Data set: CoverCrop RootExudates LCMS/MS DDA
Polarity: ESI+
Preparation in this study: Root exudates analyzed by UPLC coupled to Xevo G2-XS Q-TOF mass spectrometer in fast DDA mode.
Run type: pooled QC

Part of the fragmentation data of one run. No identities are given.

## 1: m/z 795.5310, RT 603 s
mz_array = np.array([585.295, 713.326, 714.321, 715.328, 795.533])
intensity_array = np.array([1, 12, 5, 1, 100])

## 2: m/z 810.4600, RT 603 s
mz_array = np.array([133.087, 144.074, 166.089, 188.109, 225.131, 232.126, 298.166, 299.199, 309.678, 590.708, 636.345, 636.848, 637.353, 697.414, 728.294, 729.297, 765.446, 810.451])
intensity_array = np.array([7, 4, 4, 5, 6, 6, 3, 4, 3, 3, 21, 26, 11, 6, 7, 12, 3, 100])

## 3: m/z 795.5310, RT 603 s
mz_array = np.array([713.321, 714.319, 715.326, 795.527])
intensity_array = np.array([11, 5, 1, 100])

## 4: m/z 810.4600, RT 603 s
mz_array = np.array([133.084, 166.092, 175.103, 368.761, 375.173, 636.340, 636.380, 636.851, 637.346, 637.858, 647.743, 679.259, 728.302, 728.434, 729.295, 729.364, 787.418, 810.454])
intensity_array = np.array([3, 4, 3, 3, 3, 17, 3, 25, 3, 3, 5, 3, 4, 3, 12, 4, 4, 100])

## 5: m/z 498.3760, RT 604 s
mz_array = np.array([57.073, 85.103, 89.056, 89.060, 89.067, 105.068, 113.135, 133.087, 134.101, 135.125, 177.115, 178.121, 199.211, 301.142, 327.200, 399.169, 435.306, 457.324])
intensity_array = np.array([6, 7, 15, 43, 33, 11, 5, 100, 6, 5, 35, 4, 6, 5, 5, 6, 6, 4])

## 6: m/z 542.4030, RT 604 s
mz_array = np.array([85.102, 89.057, 89.063, 105.070, 117.090, 133.086, 155.175, 155.182, 177.117, 190.138, 221.145, 243.235, 265.162, 324.682, 343.197, 463.299, 463.313, 525.411])
intensity_array = np.array([6, 33, 29, 9, 22, 100, 9, 9, 32, 6, 9, 44, 8, 6, 9, 6, 6, 13])

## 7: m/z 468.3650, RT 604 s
mz_array = np.array([89.061, 133.083, 133.091, 177.116, 189.018, 196.144, 215.111, 217.087, 239.154, 250.079, 283.169, 283.183, 328.168, 335.173, 366.149, 371.154, 371.169, 427.212])
intensity_array = np.array([100, 80, 36, 19, 7, 13, 9, 9, 14, 9, 14, 16, 12, 5, 9, 7, 17, 9])

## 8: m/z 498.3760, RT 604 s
mz_array = np.array([85.100, 86.108, 89.061, 90.067, 105.069, 117.097, 133.087, 133.097, 134.087, 161.122, 178.123, 187.115, 225.123, 239.158, 287.261, 315.112, 417.225, 452.215])
intensity_array = np.array([8, 13, 65, 6, 7, 7, 100, 15, 19, 7, 7, 15, 7, 15, 19, 7, 6, 7])

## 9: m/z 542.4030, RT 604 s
mz_array = np.array([85.099, 85.106, 89.057, 89.063, 105.068, 117.088, 117.098, 133.087, 135.110, 177.111, 177.125, 177.165, 243.234, 265.164, 276.253, 327.201, 371.157, 463.312])
intensity_array = np.array([5, 10, 18, 48, 5, 6, 5, 100, 7, 17, 9, 5, 12, 5, 5, 6, 5, 12])

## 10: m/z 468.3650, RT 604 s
mz_array = np.array([89.059, 89.067, 125.104, 133.086, 177.115, 229.175, 257.147, 283.165, 283.176, 283.189, 303.239, 339.160, 363.235, 371.159, 387.140, 427.252, 428.287, 451.192])
intensity_array = np.array([47, 43, 8, 100, 42, 18, 7, 8, 18, 28, 11, 10, 7, 17, 7, 10, 7, 9])

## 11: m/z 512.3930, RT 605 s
mz_array = np.array([83.087, 89.059, 89.068, 90.064, 133.087, 134.085, 149.104, 177.110, 177.122, 200.894, 221.119, 221.137, 239.153, 283.172, 327.206, 328.210, 371.162, 471.217])
intensity_array = np.array([4, 32, 4, 3, 100, 5, 4, 7, 5, 3, 4, 3, 3, 12, 41, 4, 4, 3])

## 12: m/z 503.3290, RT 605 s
mz_array = np.array([121.105, 123.125, 265.120, 328.203, 331.182, 348.096, 349.169, 376.112, 378.106, 380.121, 380.183, 381.123, 381.154, 390.158, 422.136, 422.158, 459.341, 473.299])
intensity_array = np.array([11, 7, 9, 14, 9, 13, 10, 12, 10, 69, 14, 100, 8, 10, 40, 14, 10, 8])

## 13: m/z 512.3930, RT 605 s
mz_array = np.array([89.058, 89.064, 133.087, 134.088, 134.100, 177.112, 195.120, 221.141, 239.149, 283.184, 301.275, 327.207, 328.202, 328.217, 349.183, 371.164, 389.109, 475.789])
intensity_array = np.array([27, 19, 100, 3, 8, 28, 3, 11, 12, 5, 3, 40, 6, 3, 3, 3, 5, 3])

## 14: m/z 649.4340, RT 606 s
mz_array = np.array([175.100, 210.114, 371.174, 421.013, 468.801, 475.293])
intensity_array = np.array([96, 63, 85, 75, 67, 100])

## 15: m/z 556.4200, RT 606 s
mz_array = np.array([85.106, 89.060, 113.131, 131.072, 133.083, 133.091, 134.094, 177.113, 221.140, 225.143, 283.173, 301.282, 327.204, 371.227, 371.238, 372.228, 429.203, 540.422])
intensity_array = np.array([7, 88, 9, 8, 100, 71, 12, 48, 21, 7, 9, 8, 7, 59, 19, 9, 7, 9])

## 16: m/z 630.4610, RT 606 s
mz_array = np.array([71.089, 85.102, 89.061, 133.086, 155.183, 175.973, 177.113, 178.114, 199.204, 219.132, 221.143, 239.147, 243.234, 287.255, 331.286, 371.250, 459.288, 613.455])
intensity_array = np.array([6, 11, 38, 100, 12, 10, 50, 7, 14, 7, 13, 7, 10, 11, 10, 12, 16, 16])

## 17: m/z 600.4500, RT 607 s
mz_array = np.array([85.103, 89.055, 89.060, 99.114, 117.092, 133.088, 134.095, 177.111, 221.131, 265.160, 265.176, 327.201, 327.214, 328.210, 415.256, 416.257, 506.722, 558.299])
intensity_array = np.array([8, 6, 17, 5, 7, 100, 12, 38, 11, 5, 6, 7, 9, 8, 74, 10, 6, 5])

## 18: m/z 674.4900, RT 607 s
mz_array = np.array([89.059, 90.068, 131.075, 133.087, 134.090, 155.182, 175.091, 177.112, 243.228, 243.241, 287.261, 287.269, 354.112, 503.301, 633.196, 657.478, 658.477, 666.892])
intensity_array = np.array([47, 17, 11, 100, 15, 12, 12, 43, 13, 15, 35, 16, 12, 13, 13, 27, 18, 14])

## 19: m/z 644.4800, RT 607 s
mz_array = np.array([89.059, 89.069, 117.096, 133.081, 133.089, 134.092, 177.109, 177.121, 221.132, 266.167, 415.273, 459.250, 459.282, 460.290, 460.308, 627.464, 627.480, 644.471])
intensity_array = np.array([34, 17, 20, 39, 100, 25, 40, 52, 11, 11, 10, 13, 55, 16, 16, 25, 13, 10])

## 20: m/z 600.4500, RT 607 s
mz_array = np.array([89.061, 99.119, 133.086, 134.091, 175.091, 175.104, 177.114, 178.118, 221.140, 221.149, 371.229, 372.226, 415.258, 416.259, 416.277, 533.781, 583.453, 600.449])
intensity_array = np.array([52, 5, 100, 14, 6, 7, 86, 5, 23, 8, 6, 5, 87, 17, 5, 6, 10, 6])

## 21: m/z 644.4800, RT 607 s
mz_array = np.array([89.057, 89.063, 133.086, 134.088, 175.093, 177.114, 213.220, 221.136, 239.162, 265.172, 307.192, 372.252, 459.280, 460.286, 481.297, 597.289, 627.470, 644.471])
intensity_array = np.array([10, 9, 100, 7, 8, 53, 8, 11, 7, 18, 9, 9, 94, 26, 9, 8, 22, 10])

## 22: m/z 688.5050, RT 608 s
mz_array = np.array([85.100, 87.044, 89.060, 89.066, 99.126, 133.086, 134.093, 177.110, 177.116, 221.136, 445.333, 459.289, 460.284, 503.311, 504.324, 648.414, 652.281, 671.483])
intensity_array = np.array([8, 8, 18, 7, 9, 87, 9, 13, 49, 8, 9, 18, 9, 100, 15, 8, 15, 11])

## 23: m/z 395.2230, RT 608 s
mz_array = np.array([151.001, 159.085, 180.140, 193.095, 194.104, 204.143, 214.089, 217.214, 233.196, 238.094, 243.129, 254.859, 259.169, 268.172, 273.116, 314.829, 355.221, 377.290])
intensity_array = np.array([28, 76, 27, 28, 28, 61, 34, 42, 45, 27, 56, 27, 27, 42, 46, 28, 100, 30])

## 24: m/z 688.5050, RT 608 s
mz_array = np.array([85.106, 89.058, 111.118, 131.067, 133.088, 146.001, 177.114, 207.075, 221.144, 311.207, 459.296, 503.308, 504.313, 648.420, 662.862, 671.481, 672.483, 673.361])
intensity_array = np.array([5, 10, 5, 6, 83, 6, 77, 5, 27, 5, 13, 100, 25, 6, 10, 7, 5, 6])

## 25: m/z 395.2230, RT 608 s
mz_array = np.array([89.063, 109.070, 115.052, 125.065, 134.097, 143.082, 157.104, 211.077, 232.183, 265.167, 266.094, 290.211, 339.200, 345.151, 348.188, 353.406, 354.242, 355.169])
intensity_array = np.array([56, 58, 60, 84, 44, 49, 58, 47, 69, 51, 100, 60, 53, 53, 67, 56, 58, 58])

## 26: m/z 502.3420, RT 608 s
mz_array = np.array([89.059, 121.067, 133.091, 134.093, 135.079, 165.088, 165.096, 177.109, 177.116, 202.109, 221.143, 291.240, 379.162, 380.121, 422.275, 428.278, 461.264, 462.283])
intensity_array = np.array([29, 45, 90, 22, 23, 66, 34, 35, 26, 25, 46, 100, 23, 80, 23, 24, 25, 24])

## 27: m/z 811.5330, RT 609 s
mz_array = np.array([133.084, 167.113, 177.120, 200.096, 222.150, 328.137, 397.251, 406.023, 486.295, 495.549, 544.992, 601.826, 698.040, 724.364, 729.301, 731.269, 794.539, 811.540])
intensity_array = np.array([2, 2, 9, 1, 2, 2, 1, 1, 1, 1, 1, 3, 1, 1, 2, 3, 2, 100])

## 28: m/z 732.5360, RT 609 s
mz_array = np.array([89.060, 133.087, 175.090, 177.110, 257.252, 265.169, 309.191, 322.085, 397.243, 441.286, 455.270, 459.278, 503.319, 547.327, 547.345, 548.313, 548.334, 732.536])
intensity_array = np.array([22, 100, 6, 40, 6, 9, 16, 8, 9, 7, 7, 7, 16, 66, 41, 8, 21, 74])

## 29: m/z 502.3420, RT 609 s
mz_array = np.array([71.088, 89.064, 98.919, 133.089, 134.091, 165.085, 165.093, 177.116, 209.118, 210.109, 247.205, 291.233, 312.990, 365.158, 380.115, 380.129, 392.164, 466.428])
intensity_array = np.array([29, 94, 28, 95, 51, 31, 46, 42, 83, 31, 74, 99, 31, 35, 100, 49, 36, 35])

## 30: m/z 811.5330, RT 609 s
mz_array = np.array([134.091, 210.136, 237.178, 240.160, 245.194, 285.121, 397.195, 429.278, 459.297, 467.218, 600.324, 613.262, 623.017, 727.484, 731.299, 771.268, 797.403, 811.538])
intensity_array = np.array([2, 3, 2, 2, 3, 2, 2, 2, 3, 2, 2, 2, 2, 4, 5, 2, 2, 100])

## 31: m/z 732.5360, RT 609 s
mz_array = np.array([89.061, 133.087, 133.094, 134.090, 177.111, 177.123, 221.137, 354.236, 386.188, 547.332, 547.352, 548.326, 548.352, 685.401, 697.894, 715.491, 715.524, 732.541])
intensity_array = np.array([10, 72, 19, 13, 56, 13, 10, 10, 11, 100, 23, 15, 23, 14, 23, 10, 20, 76])

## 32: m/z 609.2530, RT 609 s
mz_array = np.array([177.117, 224.958, 265.228, 328.234, 369.052, 395.243, 397.183, 418.228, 434.218, 437.231, 437.242, 447.218, 451.214, 455.242, 465.230, 469.271, 569.319, 598.634])
intensity_array = np.array([38, 85, 38, 35, 100, 96, 33, 36, 33, 71, 48, 56, 35, 54, 41, 81, 63, 52])

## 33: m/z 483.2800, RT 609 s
mz_array = np.array([84.097, 89.058, 111.040, 212.072, 218.117, 243.107, 247.214, 271.152, 277.216, 278.184, 280.223, 286.158, 297.165, 318.166, 355.170, 383.226, 426.127, 483.274])
intensity_array = np.array([48, 28, 24, 41, 37, 30, 28, 38, 26, 29, 28, 25, 26, 26, 33, 27, 36, 100])

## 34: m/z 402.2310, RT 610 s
mz_array = np.array([107.087, 117.071, 149.022, 151.111, 163.155, 164.157, 169.100, 175.119, 241.954, 247.096, 276.051, 304.216, 306.170, 331.148, 340.202, 361.182, 361.240, 402.231])
intensity_array = np.array([67, 31, 35, 31, 100, 32, 72, 35, 87, 37, 32, 36, 42, 42, 32, 38, 32, 41])

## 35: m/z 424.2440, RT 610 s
mz_array = np.array([107.054, 123.124, 131.081, 133.102, 139.068, 155.085, 159.120, 180.080, 241.144, 259.179, 275.142, 278.291, 294.682, 299.066, 315.378, 327.264, 337.213, 383.200])
intensity_array = np.array([44, 48, 29, 29, 27, 39, 26, 39, 32, 26, 29, 77, 26, 34, 26, 43, 100, 46])

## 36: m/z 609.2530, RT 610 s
mz_array = np.array([181.090, 215.110, 227.160, 248.142, 419.216, 437.230, 441.266, 447.233, 451.249, 454.186, 485.172, 487.302, 497.268, 533.315, 535.234, 551.362, 569.192, 588.597])
intensity_array = np.array([25, 22, 24, 22, 23, 100, 30, 27, 58, 23, 30, 27, 28, 42, 27, 27, 42, 33])

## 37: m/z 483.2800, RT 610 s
mz_array = np.array([87.046, 133.084, 133.095, 136.081, 182.125, 236.904, 240.078, 247.137, 258.137, 272.130, 277.229, 295.186, 320.229, 341.220, 353.043, 407.215, 409.156, 466.369])
intensity_array = np.array([35, 68, 89, 38, 52, 40, 37, 68, 37, 38, 46, 40, 37, 100, 62, 38, 52, 38])

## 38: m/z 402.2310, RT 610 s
mz_array = np.array([93.073, 114.091, 115.050, 119.089, 122.105, 130.056, 149.026, 150.107, 205.829, 228.074, 231.081, 315.160, 328.227, 331.220, 342.282, 356.294, 357.227, 361.251])
intensity_array = np.array([45, 49, 55, 43, 57, 100, 51, 43, 40, 45, 40, 43, 43, 49, 43, 43, 66, 47])

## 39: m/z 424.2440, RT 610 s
mz_array = np.array([119.076, 173.167, 181.161, 197.074, 219.103, 226.131, 231.178, 295.221, 303.244, 313.174, 326.022, 326.283, 337.164, 337.210, 364.692, 379.369, 407.258, 408.201])
intensity_array = np.array([50, 52, 48, 82, 48, 68, 90, 66, 48, 56, 68, 86, 58, 54, 54, 84, 100, 52])

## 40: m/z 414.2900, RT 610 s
mz_array = np.array([85.103, 85.108, 93.075, 107.087, 121.065, 121.074, 122.072, 133.081, 133.088, 165.091, 165.102, 247.201, 271.161, 291.233, 332.146, 372.170, 373.168, 414.292])
intensity_array = np.array([12, 25, 24, 13, 100, 53, 13, 9, 13, 16, 28, 14, 22, 20, 11, 21, 27, 16])

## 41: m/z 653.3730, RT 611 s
mz_array = np.array([69.069, 133.089, 272.176, 306.087, 319.002, 373.225, 377.186, 379.134, 482.280, 490.305, 495.229, 514.080, 579.302, 595.375, 596.187, 609.323, 622.280, 631.355])
intensity_array = np.array([32, 40, 37, 40, 37, 81, 46, 56, 100, 37, 35, 35, 35, 35, 40, 56, 49, 66])

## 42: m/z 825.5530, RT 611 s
mz_array = np.array([163.095, 188.096, 208.129, 265.099, 437.270, 477.294, 478.283, 478.382, 589.296, 613.165, 663.306, 671.360, 681.010, 730.244, 757.384, 784.318, 785.431, 825.555])
intensity_array = np.array([1, 1, 2, 1, 1, 2, 1, 1, 1, 1, 1, 1, 1, 2, 1, 1, 1, 100])

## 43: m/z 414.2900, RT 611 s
mz_array = np.array([89.058, 93.071, 119.090, 121.065, 133.083, 133.092, 135.083, 165.089, 165.098, 209.115, 271.153, 277.220, 282.151, 295.171, 332.052, 342.214, 373.169, 379.243])
intensity_array = np.array([9, 18, 11, 100, 34, 24, 14, 16, 34, 13, 15, 11, 10, 9, 10, 11, 94, 11])

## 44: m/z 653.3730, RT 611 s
mz_array = np.array([81.074, 133.086, 133.104, 135.084, 152.108, 189.136, 191.146, 251.170, 282.260, 371.147, 371.185, 415.052, 465.219, 482.284, 506.173, 606.336, 612.253, 614.526])
intensity_array = np.array([55, 55, 49, 45, 49, 58, 51, 45, 49, 49, 100, 47, 51, 85, 53, 62, 51, 62])

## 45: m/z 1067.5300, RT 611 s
mz_array = np.array([130.082, 223.165, 371.148, 371.166, 597.207, 624.221, 659.993, 719.309, 719.343, 720.337, 722.871, 743.411, 837.459, 878.447, 888.119, 889.426, 943.757, 1028.460])
intensity_array = np.array([10, 9, 8, 10, 12, 7, 10, 10, 100, 14, 7, 10, 7, 10, 8, 7, 8, 9])

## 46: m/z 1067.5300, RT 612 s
mz_array = np.array([268.903, 331.322, 358.225, 371.160, 371.178, 540.318, 588.332, 608.758, 642.703, 719.343, 720.324, 720.348, 722.320, 768.222, 840.683, 896.011, 950.422, 965.991])
intensity_array = np.array([6, 8, 20, 14, 10, 7, 7, 10, 8, 100, 7, 12, 10, 8, 13, 8, 7, 8])

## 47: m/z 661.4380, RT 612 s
mz_array = np.array([85.102, 89.055, 89.064, 121.067, 133.086, 133.093, 175.097, 177.115, 247.206, 247.218, 291.233, 292.231, 335.251, 407.174, 421.097, 498.804, 549.869, 644.341])
intensity_array = np.array([16, 15, 63, 19, 33, 13, 12, 19, 13, 11, 100, 19, 15, 16, 11, 15, 31, 11])

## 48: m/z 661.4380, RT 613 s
mz_array = np.array([89.061, 133.087, 134.089, 161.137, 165.094, 177.117, 193.129, 247.197, 247.210, 273.232, 274.230, 291.231, 294.212, 335.265, 370.306, 545.320, 645.339, 645.440])
intensity_array = np.array([15, 100, 14, 13, 15, 26, 14, 15, 16, 22, 14, 93, 14, 27, 17, 13, 23, 13])

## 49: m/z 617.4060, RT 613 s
mz_array = np.array([89.060, 89.067, 121.061, 133.086, 147.082, 157.107, 165.088, 177.110, 209.115, 226.064, 230.894, 247.201, 273.224, 291.241, 292.236, 389.056, 425.678, 429.180])
intensity_array = np.array([30, 27, 22, 100, 11, 13, 13, 17, 20, 10, 11, 35, 38, 14, 19, 12, 10, 18])

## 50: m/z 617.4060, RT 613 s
mz_array = np.array([87.043, 89.065, 133.080, 133.088, 147.089, 189.055, 207.152, 209.113, 211.123, 247.208, 291.230, 291.241, 301.226, 371.155, 417.286, 557.367, 559.385, 578.257])
intensity_array = np.array([32, 69, 32, 82, 25, 38, 25, 17, 20, 72, 100, 46, 19, 20, 18, 17, 16, 18])

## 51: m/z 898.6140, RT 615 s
mz_array = np.array([89.061, 131.069, 133.087, 175.099, 177.127, 221.146, 335.250, 336.265, 418.051, 551.371, 559.150, 751.139, 816.267, 862.446, 881.584, 882.581, 882.629, 898.614])
intensity_array = np.array([2, 2, 6, 1, 1, 1, 1, 2, 2, 2, 1, 1, 1, 2, 16, 9, 1, 100])

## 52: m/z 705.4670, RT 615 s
mz_array = np.array([85.101, 89.059, 131.071, 133.084, 133.092, 147.077, 165.097, 177.115, 221.141, 222.152, 235.130, 247.199, 247.209, 247.219, 273.223, 291.233, 535.330, 705.467])
intensity_array = np.array([15, 100, 26, 77, 53, 12, 12, 85, 26, 13, 17, 24, 22, 19, 17, 92, 13, 36])

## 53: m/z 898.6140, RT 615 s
mz_array = np.array([87.044, 89.062, 131.072, 133.085, 175.096, 175.105, 177.112, 201.117, 221.136, 291.233, 292.238, 335.260, 343.227, 551.360, 881.585, 882.589, 882.628, 898.612])
intensity_array = np.array([1, 1, 2, 10, 2, 2, 4, 2, 2, 3, 2, 2, 1, 2, 12, 9, 2, 100])

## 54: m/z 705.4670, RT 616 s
mz_array = np.array([87.044, 89.060, 131.069, 131.076, 133.087, 149.099, 165.089, 175.107, 177.113, 193.124, 247.202, 247.212, 273.224, 279.166, 291.225, 291.237, 292.236, 335.262])
intensity_array = np.array([7, 44, 9, 8, 100, 8, 10, 7, 47, 10, 15, 16, 13, 6, 20, 69, 16, 7])

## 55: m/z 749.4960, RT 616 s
mz_array = np.array([87.051, 89.061, 127.150, 131.067, 133.086, 133.094, 134.094, 165.089, 175.103, 177.111, 247.213, 273.224, 291.232, 292.234, 292.246, 317.248, 441.783, 507.823])
intensity_array = np.array([8, 49, 10, 12, 100, 44, 15, 10, 12, 34, 28, 15, 61, 14, 17, 10, 9, 12])

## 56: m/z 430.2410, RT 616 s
mz_array = np.array([80.051, 93.068, 107.046, 107.088, 112.043, 121.065, 133.093, 147.080, 189.102, 205.199, 215.141, 265.070, 297.229, 330.158, 349.205, 359.199, 371.171, 381.149])
intensity_array = np.array([59, 36, 54, 33, 35, 75, 57, 32, 48, 36, 33, 54, 43, 41, 36, 36, 100, 36])

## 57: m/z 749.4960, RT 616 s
mz_array = np.array([89.060, 131.070, 131.079, 133.085, 133.092, 134.085, 165.101, 175.097, 177.114, 211.136, 221.139, 247.207, 247.218, 279.177, 291.232, 292.233, 335.261, 353.208])
intensity_array = np.array([59, 24, 14, 100, 35, 8, 7, 18, 51, 7, 19, 28, 10, 9, 67, 14, 17, 7])

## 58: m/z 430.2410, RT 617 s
mz_array = np.array([71.091, 89.062, 147.132, 149.090, 153.008, 173.101, 177.113, 189.056, 211.109, 214.087, 217.070, 235.099, 249.016, 259.113, 329.161, 331.250, 341.251, 349.170])
intensity_array = np.array([71, 69, 90, 64, 90, 79, 98, 86, 57, 60, 60, 57, 57, 74, 79, 100, 67, 90])

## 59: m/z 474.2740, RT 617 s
mz_array = np.array([71.083, 133.087, 147.080, 167.018, 188.122, 190.117, 247.207, 250.147, 293.252, 350.214, 351.171, 352.163, 407.199, 434.250, 444.358, 451.237, 457.287, 474.275])
intensity_array = np.array([33, 86, 49, 34, 31, 33, 66, 39, 39, 27, 62, 70, 100, 30, 35, 35, 40, 37])

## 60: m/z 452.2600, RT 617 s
mz_array = np.array([89.059, 99.085, 133.083, 133.099, 232.125, 353.305, 371.163, 372.169, 407.207, 407.311, 408.211])
intensity_array = np.array([8, 2, 2, 3, 4, 2, 100, 3, 6, 2, 3])

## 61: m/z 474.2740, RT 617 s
mz_array = np.array([71.085, 89.060, 89.066, 93.069, 121.064, 133.090, 143.917, 144.085, 188.105, 233.132, 271.139, 271.154, 291.232, 351.172, 392.217, 407.194, 407.215, 451.237])
intensity_array = np.array([32, 100, 33, 34, 29, 26, 33, 27, 35, 27, 25, 27, 33, 64, 38, 32, 58, 31])

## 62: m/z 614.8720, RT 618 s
mz_array = np.array([91.070, 133.084, 144.076, 144.081, 166.092, 177.109, 177.122, 188.103, 188.116, 210.116, 247.206, 407.206, 441.257, 441.759, 451.251, 452.251, 573.340, 614.863])
intensity_array = np.array([19, 54, 54, 29, 100, 24, 25, 31, 20, 20, 26, 25, 85, 52, 20, 22, 19, 74])

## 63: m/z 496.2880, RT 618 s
mz_array = np.array([57.076, 86.103, 119.052, 133.082, 133.094, 147.080, 165.940, 211.113, 247.206, 361.151, 363.179, 363.194, 371.154, 407.204, 437.250, 451.228, 451.245, 481.269])
intensity_array = np.array([52, 24, 25, 52, 35, 28, 34, 43, 34, 33, 49, 28, 100, 85, 27, 43, 75, 39])

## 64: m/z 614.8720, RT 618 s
mz_array = np.array([89.059, 89.066, 121.067, 133.085, 144.075, 144.082, 166.090, 188.102, 196.120, 210.121, 247.208, 291.234, 407.209, 441.262, 441.760, 451.227, 495.256, 614.875])
intensity_array = np.array([25, 26, 20, 90, 23, 29, 59, 27, 23, 36, 33, 35, 38, 79, 32, 32, 23, 100])

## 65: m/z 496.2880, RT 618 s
mz_array = np.array([89.061, 121.071, 122.065, 133.085, 133.094, 144.077, 149.095, 188.095, 204.102, 218.128, 363.176, 363.194, 365.119, 371.168, 451.232, 456.257, 459.780, 463.278])
intensity_array = np.array([100, 26, 30, 27, 26, 48, 23, 42, 28, 30, 26, 29, 25, 32, 59, 30, 29, 44])

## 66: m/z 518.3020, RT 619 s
mz_array = np.array([133.084, 133.091, 173.128, 177.113, 177.124, 204.017, 243.110, 247.201, 247.208, 291.231, 386.234, 407.206, 407.227, 438.173, 451.237, 485.282, 500.198, 507.285])
intensity_array = np.array([25, 29, 21, 23, 28, 21, 22, 20, 54, 49, 22, 46, 42, 29, 100, 43, 20, 25])

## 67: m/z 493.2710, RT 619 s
mz_array = np.array([80.052, 85.102, 89.051, 89.063, 121.068, 133.090, 163.125, 167.912, 233.073, 247.209, 284.179, 349.120, 365.153, 387.306, 407.184, 421.228, 464.770, 471.243])
intensity_array = np.array([38, 63, 23, 69, 100, 79, 58, 32, 27, 96, 24, 24, 47, 32, 26, 27, 41, 30])

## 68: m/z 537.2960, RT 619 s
mz_array = np.array([71.088, 80.056, 87.046, 89.058, 89.064, 121.063, 133.086, 133.096, 155.102, 165.090, 177.115, 233.078, 247.204, 327.241, 371.152, 507.806, 515.297, 515.780])
intensity_array = np.array([70, 29, 28, 89, 46, 65, 100, 59, 28, 51, 59, 30, 30, 44, 33, 56, 92, 41])

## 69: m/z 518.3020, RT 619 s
mz_array = np.array([71.087, 85.104, 121.077, 133.083, 144.075, 165.092, 178.124, 188.097, 211.119, 247.212, 363.174, 407.203, 451.229, 451.243, 485.292, 485.791, 501.227, 501.404])
intensity_array = np.array([32, 42, 48, 54, 43, 38, 33, 38, 38, 100, 37, 90, 43, 32, 44, 45, 52, 36])

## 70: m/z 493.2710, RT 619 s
mz_array = np.array([89.054, 89.060, 89.066, 121.064, 124.079, 133.084, 133.093, 191.113, 247.204, 291.233, 300.168, 421.225, 449.241, 449.261, 460.303, 471.255, 471.763, 493.266])
intensity_array = np.array([36, 100, 48, 53, 36, 69, 69, 34, 38, 37, 47, 34, 37, 46, 33, 53, 49, 82])

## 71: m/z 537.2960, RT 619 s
mz_array = np.array([89.062, 91.066, 102.069, 102.077, 107.094, 117.078, 131.070, 133.088, 247.208, 291.229, 493.269, 507.294, 507.313, 507.799, 508.312, 515.282, 515.784, 537.304])
intensity_array = np.array([44, 8, 8, 9, 8, 8, 8, 20, 21, 16, 10, 12, 10, 19, 11, 24, 8, 100])

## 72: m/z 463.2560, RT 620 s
mz_array = np.array([463.293])
intensity_array = np.array([100])

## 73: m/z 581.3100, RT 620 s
mz_array = np.array([89.061, 133.087, 147.087, 175.108, 291.244, 315.203, 371.153, 390.303, 394.294, 446.303, 515.288, 518.312, 541.335, 551.825, 552.327, 559.312, 563.973, 564.268])
intensity_array = np.array([51, 96, 44, 47, 81, 42, 47, 51, 48, 55, 40, 100, 56, 68, 65, 85, 40, 56])

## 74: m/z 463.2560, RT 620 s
mz_array = np.array([463.297])
intensity_array = np.array([100])
